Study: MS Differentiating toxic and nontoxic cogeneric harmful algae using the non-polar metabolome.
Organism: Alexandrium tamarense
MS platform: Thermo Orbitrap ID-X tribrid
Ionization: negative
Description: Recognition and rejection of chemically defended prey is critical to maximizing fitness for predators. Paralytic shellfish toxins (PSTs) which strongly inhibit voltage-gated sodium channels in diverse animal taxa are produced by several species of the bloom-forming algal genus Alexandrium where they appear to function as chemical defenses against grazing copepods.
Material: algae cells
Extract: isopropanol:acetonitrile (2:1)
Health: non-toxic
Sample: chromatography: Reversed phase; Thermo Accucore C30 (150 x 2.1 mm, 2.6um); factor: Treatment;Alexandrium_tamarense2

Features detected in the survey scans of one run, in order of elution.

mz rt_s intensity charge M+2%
479.091 497 2.1e5 - -
384.935 527 2.7e5 - -
316.948 527 4.0e5 - -
452.923 528 2.9e5 - -
257.052 532 1.7e5 - -
180.973 533 3.8e5 - -
384.935 541 3.2e5 - -
452.923 542 3.7e5 - -
248.961 547 9.1e5 - -
1131.970 547 1.8e5 1 33
1765.952 560 2.1e5 - -
551.037 589 1.7e5 - -
405.017 589 2.0e5 - -
551.037 591 1.8e5 - -
423.007 591 1.8e5 - -
341.004 592 1.9e5 - -
487.020 592 1.7e5 - -
341.145 593 1.7e5 - -
469.030 602 1.7e5 - -
593.082 603 3.1e5 - -
373.010 604 2.2e5 - -
455.014 604 1.8e5 - -
291.008 606 1.9e5 - -
355.019 608 1.8e5 - -
391.001 609 1.8e5 - -
374.906 651 2.1e5 - -
704.815 672 1.7e5 - -
646.856 686 3.6e5 - -
306.919 693 1.8e5 - -
578.868 695 3.9e5 - -
510.882 695 3.7e5 - -
772.802 696 1.6e5 - -
442.894 697 3.2e5 - -
714.844 701 4.0e5 - -
782.831 701 3.4e5 - -
986.794 701 1.6e5 - -
850.819 702 2.8e5 - -
918.806 702 2.4e5 - -
844.595 704 2.1e5 - -
391.001 704 1.7e5 - -
192.989 704 1.6e5 - -
355.019 704 1.6e5 - -
1064.810 704 3.3e5 - -
259.002 704 2.0e5 - -
928.835 705 6.7e5 - -
996.823 705 4.9e5 1 -
962.829 705 1.7e5 - -
316.948 705 1.1e6 1 -
248.961 705 1.0e6 - -
860.848 705 8.5e5 1 -
758.866 705 2.8e5 - -
690.879 705 2.6e5 - -
1132.798 705 2.3e5 - -
826.854 705 2.3e5 - -
1200.785 705 2.0e5 - -
1268.773 705 1.6e5 1 -
384.935 706 1.1e6 1 -
725.876 706 2.0e5 - -
180.973 707 3.2e5 - -
158.975 711 8.8e5 - -
983.539 711 4.8e5 - -
534.366 711 3.7e5 - -
1003.564 711 3.4e5 - -
793.514 711 2.9e5 - -
975.533 711 2.9e5 1 -
